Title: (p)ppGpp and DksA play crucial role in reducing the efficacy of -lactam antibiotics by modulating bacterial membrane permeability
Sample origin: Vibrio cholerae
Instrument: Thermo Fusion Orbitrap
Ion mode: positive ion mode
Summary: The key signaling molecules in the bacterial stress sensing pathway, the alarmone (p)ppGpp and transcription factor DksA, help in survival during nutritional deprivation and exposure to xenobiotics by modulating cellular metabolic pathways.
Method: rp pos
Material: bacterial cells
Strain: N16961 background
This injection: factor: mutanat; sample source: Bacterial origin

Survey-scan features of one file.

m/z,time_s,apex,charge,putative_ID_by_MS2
189.1234,68,9.3e4,1,C8H17N2O3+
152.0568,70,1.3e6,1,
303.1062,70,1.9e5,-,C10H11N10O2+
325.0882,70,1.8e5,-,
349.0545,70,7.8e4,1,
499.1201,70,5.1e4,-,
148.0969,70,4.8e4,-,
287.1113,70,3.7e4,-,
348.0707,72,1.3e6,1,
174.0387,72,2.1e5,1,
370.0524,72,5.4e4,1,
190.0126,72,3.6e4,-,
364.0654,74,3.6e5,1,
113.0347,74,2.3e5,-,
396.1127,74,1.3e5,-,
441.1110,74,5.0e4,1,
205.0707,74,3.5e4,-,
245.0632,75,2.3e5,1,
249.1081,75,1.3e5,1,
231.0976,75,5.7e4,-,
261.0371,77,4.2e4,-,
308.0913,79,9.8e5,1,
330.0731,79,6.1e4,-,
139.0503,81,6.3e4,-,C6H7N2O2+
124.0394,84,2.9e6,1,C6H6NO2+
150.0584,84,2.9e5,1,Methionine; C5H11NO2S [M+H]+
310.0870,84,4.2e4,1,
133.0319,84,3.6e4,-,
251.0697,86,4.3e4,-,
123.0554,89,2.1e6,1,Nicotinamide; C6H6N2O [M+H]+
215.0162,95,4.4e4,-,
245.0632,97,1.2e5,1,
216.1707,102,2.0e5,1,C10H22N3O2+
295.0663,102,1.7e5,1,C10H8N8NaO2+
273.0844,102,7.7e4,-,C10H9N8O2+
137.0460,104,7.8e5,1,
159.0278,104,1.8e5,1,
130.0500,111,5.3e4,-,
124.0394,111,4.5e4,-,C6H6NO2+
165.0910,113,4.2e4,-,
245.1132,116,8.5e4,-,
158.1540,120,5.1e4,1,
248.0319,121,1.5e5,1,Pyridoxal 5'-phosphate; C8H10NO6P [M+H]+
332.0755,125,5.6e4,1,
202.1802,132,2.7e5,1,4-Hydroxy-1-(2-hydroxyethyl)-2;2;6;6-tetramethylpiperidine; C11H23NO2 [M+H]+
101.0235,132,2.2e5,1,C4H5O3+
275.0074,132,1.8e5,1,
393.0341,132,1.3e5,1,
141.0159,132,1.2e5,-,
290.9798,132,6.3e4,-,
202.9863,132,6.1e4,-,
115.0391,132,6.0e4,-,
279.0291,132,5.3e4,-,
259.0299,132,5.2e4,-,
217.1183,132,4.4e4,1,
162.9978,132,4.3e4,-,
321.9982,132,3.9e4,-,
311.0554,132,3.7e4,-,
297.0398,132,3.6e4,-,
218.9587,132,3.4e4,-,
206.0482,134,8.4e4,1,C7H12NO4S+
221.1537,136,4.5e5,-,C14H21O2+
278.5726,141,4.4e4,2,
148.9758,141,3.9e4,-,
102.9704,153,8.1e4,-,
355.0700,155,4.0e4,-,
182.0812,157,2.9e5,1,C9H12NO3+
165.0910,157,4.5e4,1,
132.1021,162,4.7e5,-,
86.0966,162,1.1e5,-,
176.0376,173,4.7e4,-,C6H10NO3S+
86.0966,176,1.8e5,1,
132.1021,178,8.6e5,1,
224.0633,178,3.5e4,-,
259.0925,180,1.0e5,1,
307.0835,187,1.0e6,2,
613.1594,187,2.6e5,1,
308.0812,187,8.4e4,2,
635.1415,187,4.8e4,1,
291.1187,189,3.7e4,1,
220.0638,190,4.1e4,-,C8H14NO4S+
148.9758,196,4.1e4,-,
124.0394,196,3.5e4,-,C6H6NO2+
371.1015,198,1.1e6,-,
137.1327,198,5.6e5,-,
153.1275,198,4.7e5,-,
103.0755,198,4.0e4,-,
372.1060,203,3.6e4,-,
101.0598,206,4.0e4,-,
143.1067,206,3.4e4,-,
445.1203,208,8.4e5,-,
284.0990,208,5.4e4,-,C10H14N5O5+
152.0567,208,4.9e4,-,
234.2428,208,4.8e4,-,C13H32NO2+
448.1167,208,4.0e4,-,
165.0910,210,3.9e4,-,
462.1467,212,4.8e4,-,
127.1118,215,4.7e4,-,C8H15O+
148.9758,217,3.5e4,-,
268.1042,224,2.0e6,1,
380.1123,224,8.5e4,1,
261.1445,228,3.4e4,-,
526.6411,229,3.6e4,2,
466.1128,229,3.4e4,1,
194.1176,231,9.9e4,1,
284.0992,235,2.2e6,1,C10H14N5O5+
247.1290,235,5.0e5,1,Val-Glu; C10H18N2O5 [M+H]+
152.0568,235,3.6e5,-,C5H6N5O+
269.0881,235,3.4e5,1,
137.0459,235,3.2e5,-,
291.0701,235,2.8e5,1,
306.0810,235,2.5e5,1,
219.1339,237,5.5e4,-,
375.1147,242,2.7e5,1,
376.1017,244,4.2e4,-,
480.1284,247,7.9e4,1,
350.1018,247,5.6e4,-,
195.1233,249,3.5e4,-,
246.2064,251,4.6e4,-,
495.6572,252,1.3e5,2,
263.0697,254,3.1e5,1,C9H15N2O5S+
590.6706,256,5.2e4,2,
597.6783,260,1.2e6,2,
608.6694,261,3.9e5,2,
619.6604,261,1.7e5,2,
616.6517,261,1.1e5,2,
624.1338,261,7.2e4,2,
609.6574,261,7.1e4,2,
627.6431,261,6.3e4,2,
630.6514,261,5.0e4,2,
635.6277,261,3.9e4,2,
276.1078,263,2.4e5,-,
298.0897,263,1.8e5,-,
262.0922,263,5.1e4,-,
318.1660,265,8.3e4,-,C13H24N3O6+
348.1766,268,3.9e4,-,
166.0863,270,1.4e6,1,C9H12NO2+
120.0809,270,2.5e5,-,C8H10N+
768.1228,272,4.1e4,1,
163.9767,274,1.0e5,-,
367.6408,276,6.4e4,-,
525.1829,279,5.7e4,-,
537.0992,286,5.1e4,2,
261.1445,288,3.2e5,1,C11H21N2O5+
155.0315,288,1.7e5,-,
506.2220,288,1.0e5,2,
115.0390,288,5.7e4,-,
354.0789,290,1.5e5,-,
255.0588,291,1.7e5,1,
233.0768,291,6.0e4,1,
302.1962,293,3.0e5,1,
175.0900,293,3.3e4,-,
220.1180,295,3.1e5,-,pantothenic acid; C9H17NO5 [M+H]+
242.0999,295,1.5e5,-,
162.9914,295,3.4e4,-,
403.1276,299,4.3e4,-,
243.1829,300,1.3e5,2,
326.1098,307,1.9e6,1,
348.0915,307,3.1e5,-,
152.0567,307,7.3e4,-,
719.3096,311,8.4e5,-,
311.0987,311,1.7e5,-,C12H15N4O6+
534.2772,311,9.4e4,-,C22H40N5O10+
333.0807,311,7.4e4,-,
229.1547,315,6.4e4,-,
730.2429,316,1.4e5,1,
365.6251,316,1.1e5,2,
162.9914,316,3.4e4,-,
360.2017,318,3.9e4,-,
162.9914,322,3.5e4,-,
293.1910,329,6.3e4,2,
205.0972,330,2.3e5,1,Tryptophan; C11H12N2O2 [M+H]+
549.0782,330,2.2e5,2,
188.0706,330,8.3e4,-,
298.0970,332,4.4e5,-,5'-methylthioadenosine; C11H15N5O3S [M+H]+
227.1754,332,5.9e4,-,C12H23N2O2+
728.2271,332,4.5e4,-,
249.1574,332,4.2e4,-,
231.0434,339,7.1e4,-,
174.0220,341,5.4e4,-,
396.5441,345,1.4e5,2,
792.0806,345,4.0e4,-,
316.2119,348,3.9e4,-,
162.9914,350,3.9e4,-,
371.2169,352,6.6e4,3,
231.1703,352,5.8e4,-,
149.0026,355,1.2e5,-,
185.0808,355,3.8e4,-,C9H13O4+
132.9583,357,8.4e4,-,
125.0390,357,5.6e4,-,
786.1646,364,7.9e4,-,
185.0808,364,4.9e4,1,C9H13O4+
207.0628,364,4.5e4,1,
346.1974,366,4.0e5,1,
305.1572,366,3.7e4,-,
162.9914,371,3.4e4,-,
417.5493,386,1.3e5,2,
344.2279,394,4.3e4,-,
349.1834,394,3.6e4,-,
457.1119,396,2.0e5,-,flavin mononucleotide; C17H21N4O9P [M+H]+
479.0939,396,4.2e4,-,
111.1169,402,7.4e4,-,C8H15+
88.0758,402,4.2e4,-,
162.9914,402,4.2e4,-,
414.8971,405,1.6e5,3,
245.1860,405,6.1e4,-,
348.2135,405,5.6e4,-,
377.2242,407,3.8e4,3,
301.1687,416,4.4e4,-,
238.0993,419,5.7e4,-,C13H16ClNO [M+H]+
388.2541,419,3.9e4,-,
162.9914,426,3.8e4,-,
340.2596,428,3.0e5,1,
362.2415,428,2.7e5,1,
377.1456,428,1.3e5,-,C17H21N4O6+
399.1277,428,4.3e4,-,
360.2130,433,3.2e5,1,C16H30N3O6+
446.2610,435,3.8e4,-,
162.9914,437,3.7e4,-,
379.2232,439,8.7e4,2,
140.1152,444,3.4e4,-,
87.0806,448,1.1e5,-,C5H11O+
239.0890,448,4.0e4,-,
460.7550,453,6.7e4,2,
121.0860,453,5.6e4,-,
241.0683,455,1.7e5,-,
236.1129,455,5.8e4,-,
159.0652,455,5.4e4,-,
525.2883,458,5.2e4,-,
520.3329,458,4.5e4,-,
231.1703,460,6.3e4,-,C11H23N2O3+
182.1903,460,5.0e4,-,
197.0785,465,4.1e4,-,
564.3592,467,3.4e4,-,
475.3256,469,3.7e5,-,
453.3436,469,3.6e5,-,C24H45N4O4+
111.0806,469,1.2e5,1,C7H11O+
162.9914,469,3.8e4,-,
199.0941,471,1.2e5,1,
127.0347,472,3.8e4,-,
175.0359,474,5.5e4,-,C6H11N2S2+
197.0178,474,4.8e4,-,
611.1973,476,5.1e4,1,
633.1791,476,4.3e4,-,
558.8022,478,4.0e4,2,
487.2189,485,6.4e5,1,C24H31N4O7+
288.2534,487,5.5e4,1,C16H34NO3+
218.2115,487,4.9e4,-,
321.1309,488,1.1e5,1,
693.3677,488,5.7e4,3,
167.1043,488,4.8e4,-,
240.2015,492,1.0e5,-,
142.1227,492,7.1e4,1,
241.2037,492,5.7e4,-,
304.2483,494,5.0e4,1,
185.1150,496,8.8e5,1,
163.1330,496,3.9e5,1,
107.0704,496,6.6e4,-,
593.3659,496,4.2e4,-,
89.0599,496,3.5e4,-,
223.1305,499,1.3e5,1,
103.0755,499,8.6e4,1,
290.2690,499,4.5e4,-,
191.1043,499,3.7e4,-,
123.1169,499,3.5e4,-,
211.0941,501,1.5e5,-,
340.2596,501,5.9e4,-,
701.4937,501,4.3e4,-,
217.1435,501,3.7e4,-,
171.1492,503,3.9e4,-,
227.1253,504,4.0e4,-,
217.0472,506,1.1e5,-,
80.0496,506,8.3e4,-,
163.0390,506,5.7e4,-,
197.0784,508,7.2e4,-,
163.0754,510,4.7e4,-,
342.2640,511,5.6e4,-,
239.1983,513,7.1e5,-,
996.8349,513,3.5e4,3,
132.9584,515,2.5e5,1,
134.9966,515,1.3e5,-,
164.9845,515,1.1e5,-,
150.9689,515,1.1e5,1,
83.0857,515,5.5e4,-,
118.9791,519,7.5e4,-,
139.0754,520,4.1e4,-,
213.1098,522,6.4e6,1,
191.1279,522,2.3e6,1,C9H19O4+
73.0286,522,4.9e5,-,
208.1544,522,3.9e5,-,C9H22NO4+
135.0653,522,1.3e5,-,
275.0802,522,1.2e5,-,
291.0526,522,9.3e4,-,
229.0837,522,7.0e4,-,
259.1027,522,4.2e4,-,
236.1857,522,3.5e4,-,
211.1331,524,1.4e6,1,C12H19O3+
233.1150,524,9.3e5,1,C12H18NaO3+
423.2354,524,1.8e5,-,
759.1834,524,3.5e4,1,
101.0962,524,3.3e4,-,
271.0941,526,1.5e5,-,
249.1123,526,7.5e4,-,C14H17O4+
266.1388,526,4.8e4,-,
257.1359,527,1.0e5,-,
235.1541,527,3.7e4,-,
261.1098,529,3.6e4,-,
288.2534,531,4.8e4,-,
179.1067,531,3.6e4,-,
117.0911,533,1.2e5,1,
237.1097,533,6.1e4,-,
219.0993,533,3.7e4,-,
183.0992,533,3.5e4,-,
211.1329,535,8.8e4,-,C12H19O3+
246.2428,535,5.1e4,-,
211.1693,535,4.8e4,-,
750.1884,536,1.3e5,1,
227.1253,536,9.8e4,-,
772.1706,536,4.7e4,-,
401.1597,536,3.7e4,-,
193.1587,538,9.6e4,-,
233.1512,538,9.3e4,-,
441.1521,538,4.2e4,-,
431.1889,538,4.1e4,-,
297.2400,542,3.6e5,-,C16H34NaO3+
136.0734,542,5.4e4,-,
275.0890,542,5.2e4,-,
335.2541,542,3.9e4,-,
167.1067,542,3.5e4,-,
283.2244,543,1.9e5,1,C15H32NaO3+
133.0347,543,1.5e5,-,
134.9966,543,1.2e5,-,
239.1618,543,1.1e5,1,
317.1411,543,3.5e4,-,
309.2037,545,9.6e4,-,
221.1536,545,6.4e4,-,C14H21O2+
101.0033,547,6.8e4,-,
245.0786,549,8.1e5,1,
223.0965,549,2.5e5,-,
193.1587,549,1.4e5,1,
233.1512,549,1.1e5,1,C13H22NaO2+
149.0234,549,7.7e4,-,
97.1013,549,5.0e4,-,
177.0547,550,2.3e5,-,
441.2977,550,3.8e4,-,
268.1544,552,3.8e5,1,
273.1098,552,3.2e5,1,
274.2013,552,1.2e5,-,C14H28NO4+
213.1461,552,1.0e5,-,
191.1066,552,5.9e4,-,
213.0887,552,4.3e4,-,
191.1642,552,3.5e4,-,
301.1047,554,8.6e4,-,
298.2433,554,6.7e4,-,
197.1536,554,4.1e4,-,
209.1148,554,3.7e4,-,
228.1959,556,8.5e5,1,C13H26NO2+
277.1411,556,6.1e5,1,C14H22NaO4+
282.2041,556,6.0e5,1,
255.1594,556,6.0e5,1,C14H23O4+
162.0762,556,3.1e5,1,C6H12NO4+
272.1857,556,2.6e5,-,C14H26NO4+
250.1777,556,1.8e5,-,
215.1254,556,5.3e4,-,
158.1541,558,6.5e5,-,C9H20NO+
180.1359,558,1.7e5,-,
193.1199,558,1.4e5,-,
247.1304,558,1.2e5,1,
171.1380,558,1.1e5,1,
179.1431,558,4.1e4,-,
242.1751,558,4.0e4,-,
134.0813,558,3.9e4,-,
409.1624,559,1.4e6,-,
404.2070,559,1.2e6,-,C22H30NO6+
387.1804,559,6.5e5,-,C22H27O6+
195.1380,559,6.9e4,-,
223.1330,559,4.5e4,-,
135.0805,559,3.9e4,-,
433.2416,559,3.8e4,-,
217.1200,559,3.7e4,-,
245.1147,559,3.6e4,-,
321.1309,561,5.0e4,-,
482.3243,561,4.0e4,1,
235.1693,563,7.6e4,-,C15H23O2+
179.1067,563,5.4e4,-,
706.2719,563,5.0e4,-,
289.1410,563,4.3e4,-,
223.1693,563,4.2e4,-,
376.2597,566,6.6e7,1,C21H34N3O3+
398.2415,566,1.7e7,1,
393.2862,566,1.4e7,1,
773.4937,566,1.2e7,1,
768.5381,566,5.2e6,1,
421.3172,566,7.7e5,1,
395.2331,566,5.8e5,-,
449.3486,566,5.6e5,-,
476.1842,566,5.5e5,-,
455.3017,566,2.2e5,1,
414.2154,566,2.1e5,-,
230.2478,566,1.3e5,-,
